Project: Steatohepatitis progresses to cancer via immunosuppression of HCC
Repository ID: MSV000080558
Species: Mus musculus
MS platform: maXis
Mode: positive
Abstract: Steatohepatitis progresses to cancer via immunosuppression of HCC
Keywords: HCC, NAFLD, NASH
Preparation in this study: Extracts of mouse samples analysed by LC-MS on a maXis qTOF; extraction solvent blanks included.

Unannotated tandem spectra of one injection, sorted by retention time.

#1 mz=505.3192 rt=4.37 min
119.0865 [0.38]
207.1758 [1.00]
307.1441 [0.55]
451.2901 [0.33]
468.2969 [0.43]
469.3321 [0.62]
487.3320 [0.45]
502.2628 [0.47]
503.2337 [0.50]
503.3157 [0.47]

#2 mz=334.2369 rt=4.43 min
119.0867 [0.13]
241.1579 [0.11]
274.2198 [0.13]
311.6668 [0.11]
313.1663 [0.10]
315.1690 [0.10]
315.2046 [0.16]
319.1890 [0.14]
332.2156 [0.11]
334.2399 [1.00]

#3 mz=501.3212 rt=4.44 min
173.1334 [0.43]
175.1477 [0.44]
217.1707 [0.49]
229.1594 [0.46]
245.1646 [0.50]
273.1564 [0.50]
386.2470 [0.52]
437.3112 [0.49]
483.3117 [0.61]
501.3168 [1.00]

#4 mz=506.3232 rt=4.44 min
173.0990 [0.41]
261.1471 [0.52]
411.2502 [1.00]
451.2867 [0.40]
469.2974 [0.57]
487.3076 [0.70]
503.2970 [0.54]
503.3414 [0.44]
504.2921 [0.54]
504.3217 [0.52]

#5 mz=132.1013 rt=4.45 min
86.0947 [1.00]
90.9016 [0.07]
90.9521 [0.07]
99.0015 [0.05]
104.0069 [0.08]
114.9638 [0.10]
132.1005 [1.00]

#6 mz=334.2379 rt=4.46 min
138.0582 [0.05]
149.0584 [0.05]
167.0370 [0.05]
175.0849 [0.06]
185.1333 [0.06]
287.2095 [0.06]
302.6816 [0.05]
306.1909 [0.08]
332.1976 [0.06]
334.2408 [1.00]

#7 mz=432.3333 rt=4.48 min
118.0850 [0.94]
119.0882 [0.08]
120.0812 [0.06]
384.1993 [0.06]
385.2461 [0.05]
397.3214 [0.07]
414.3073 [0.05]
430.2271 [0.09]
430.3091 [0.06]
432.3338 [1.00]

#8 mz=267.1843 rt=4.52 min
110.0699 [0.28]
174.1068 [0.33]
197.0612 [0.59]
210.0865 [0.28]
212.1746 [0.41]
213.0563 [0.77]
216.1248 [0.39]
235.1791 [1.00]
240.1717 [0.52]
260.1749 [0.37]

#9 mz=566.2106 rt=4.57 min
409.2067 [0.18]
427.2169 [0.57]
445.2275 [0.56]
446.2294 [0.22]
447.2361 [0.09]
525.1859 [0.32]
526.1920 [0.10]
543.1926 [1.00]
544.1945 [0.16]
545.1966 [0.15]

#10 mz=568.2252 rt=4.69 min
393.2126 [0.28]
411.2210 [0.59]
412.2257 [0.14]
429.2321 [0.39]
447.2419 [0.36]
527.1985 [0.69]
528.2029 [0.12]
545.2095 [1.00]
546.2141 [0.21]
547.2088 [0.12]

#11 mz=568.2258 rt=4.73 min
393.2129 [0.29]
394.2144 [0.12]
411.2198 [0.53]
412.2252 [0.11]
429.2308 [0.21]
447.2405 [0.20]
527.1993 [0.59]
528.2009 [0.14]
545.2101 [1.00]
546.2122 [0.20]

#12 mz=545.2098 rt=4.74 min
355.2625 [0.75]
373.2754 [0.51]
411.2231 [1.00]
429.2339 [0.54]
429.2957 [0.42]
527.1963 [0.42]
543.1666 [0.53]
543.2645 [0.33]
543.3347 [0.87]
545.2097 [0.88]

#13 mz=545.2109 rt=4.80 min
355.2601 [0.45]
411.2209 [0.38]
429.2330 [0.26]
429.2988 [1.00]
430.3074 [0.28]
507.5150 [0.27]
527.1965 [0.52]
542.3262 [0.36]
543.3268 [0.53]
545.2078 [0.90]

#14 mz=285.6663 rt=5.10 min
206.1159 [0.39]
215.1210 [0.56]
224.1252 [1.00]
233.1323 [0.72]
242.1397 [0.43]
251.1440 [0.23]
260.1466 [0.52]
263.1518 [0.27]
272.1575 [0.29]
274.1559 [0.37]

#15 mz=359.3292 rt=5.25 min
306.2810 [0.05]
321.2443 [0.04]
324.2923 [0.38]
329.1740 [0.06]
339.2000 [0.05]
339.3060 [0.05]
341.3206 [0.47]
342.3195 [0.13]
357.1723 [0.06]
359.3293 [1.00]

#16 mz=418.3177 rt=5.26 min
104.0695 [0.54]
149.1337 [0.11]
189.1165 [0.09]
201.1583 [0.12]
204.1578 [0.13]
230.1153 [0.13]
231.0663 [0.09]
304.2109 [0.22]
416.2936 [0.15]
418.3163 [1.00]

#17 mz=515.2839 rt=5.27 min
119.0838 [0.04]
201.1629 [0.04]
203.1464 [0.04]
243.1241 [0.04]
295.1573 [0.13]
494.3030 [0.04]
499.3113 [0.05]
501.3252 [0.07]
513.2999 [0.05]
515.2844 [1.00]

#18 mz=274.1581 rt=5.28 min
81.0653 [0.27]
184.2067 [0.42]
209.1167 [0.35]
224.1247 [0.43]
227.1261 [0.70]
233.1285 [0.34]
255.1607 [1.00]
259.1729 [0.61]
263.1498 [0.79]
272.1592 [0.72]

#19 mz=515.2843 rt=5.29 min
131.0766 [0.04]
167.1052 [0.05]
173.1340 [0.05]
243.1195 [0.07]
295.1542 [0.14]
501.3271 [0.09]
513.2657 [0.06]
513.3140 [0.05]
513.3532 [0.07]
515.2823 [1.00]

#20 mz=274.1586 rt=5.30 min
181.1212 [0.42]
191.1089 [0.50]
209.1171 [0.50]
215.1163 [0.37]
224.1247 [0.41]
227.1276 [1.00]
233.1354 [0.36]
255.1582 [0.80]
263.1549 [0.50]
274.1611 [0.51]

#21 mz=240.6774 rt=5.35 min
93.0434 [0.43]
93.0674 [0.68]
110.0718 [0.81]
153.1624 [0.42]
156.0738 [0.51]
158.1253 [0.39]
218.1573 [1.00]
227.1427 [0.40]
227.1603 [0.70]
236.1416 [0.50]

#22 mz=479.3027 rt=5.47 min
269.1906 [0.41]
305.2112 [0.38]
331.0785 [0.30]
441.2256 [0.32]
458.3384 [0.26]
476.3197 [0.35]
477.2479 [0.20]
477.2845 [0.47]
477.3387 [0.20]
479.3037 [1.00]

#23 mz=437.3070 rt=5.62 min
93.0686 [0.31]
135.0784 [0.23]
144.1031 [0.27]
149.1310 [0.20]
159.1133 [0.26]
211.1444 [0.21]
253.1968 [0.25]
435.2459 [0.31]
435.2934 [0.43]
437.3085 [1.00]

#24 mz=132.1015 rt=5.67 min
86.0949 [0.69]
87.0970 [0.10]
113.9613 [0.07]
116.0654 [0.05]
132.1014 [1.00]

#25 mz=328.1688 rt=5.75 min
137.0594 [0.24]
145.1012 [0.22]
280.1768 [0.22]
303.6911 [1.00]
304.1899 [0.42]
305.1527 [0.27]
315.1954 [0.37]
315.6931 [0.22]
316.6599 [0.65]
328.1726 [0.27]

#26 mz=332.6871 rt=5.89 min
218.1519 [0.48]
248.1411 [0.35]
271.1543 [0.36]
280.1507 [0.59]
292.1509 [0.29]
309.6682 [0.75]
310.1638 [0.30]
321.1803 [1.00]
321.6798 [0.48]
331.0803 [0.31]

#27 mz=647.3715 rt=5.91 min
162.0231 [0.27]
175.1464 [0.14]
179.0481 [0.18]
423.3256 [0.30]
441.3335 [0.25]
572.3385 [0.21]
629.3726 [0.26]
645.3521 [0.24]
645.4108 [0.22]
647.3745 [1.00]

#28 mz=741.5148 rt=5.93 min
220.1069 [0.11]
283.1415 [1.00]
284.1453 [0.10]
299.1326 [0.08]
301.1530 [0.18]
302.1562 [0.06]
358.2818 [0.06]
738.4297 [0.11]
739.5007 [0.12]
741.5148 [0.53]

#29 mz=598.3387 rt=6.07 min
146.0601 [0.11]
162.0557 [0.72]
190.0513 [0.33]
191.0534 [0.10]
208.0614 [1.00]
209.0612 [0.07]
457.2549 [0.10]
547.2963 [0.07]
596.3544 [0.06]
598.3441 [0.16]

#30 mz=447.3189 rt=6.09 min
173.1381 [0.04]
253.1994 [0.09]
271.2050 [0.10]
289.2158 [0.08]
412.7053 [0.04]
430.3126 [0.07]
431.3160 [0.13]
445.2283 [0.06]
445.3027 [0.08]
447.3188 [1.00]
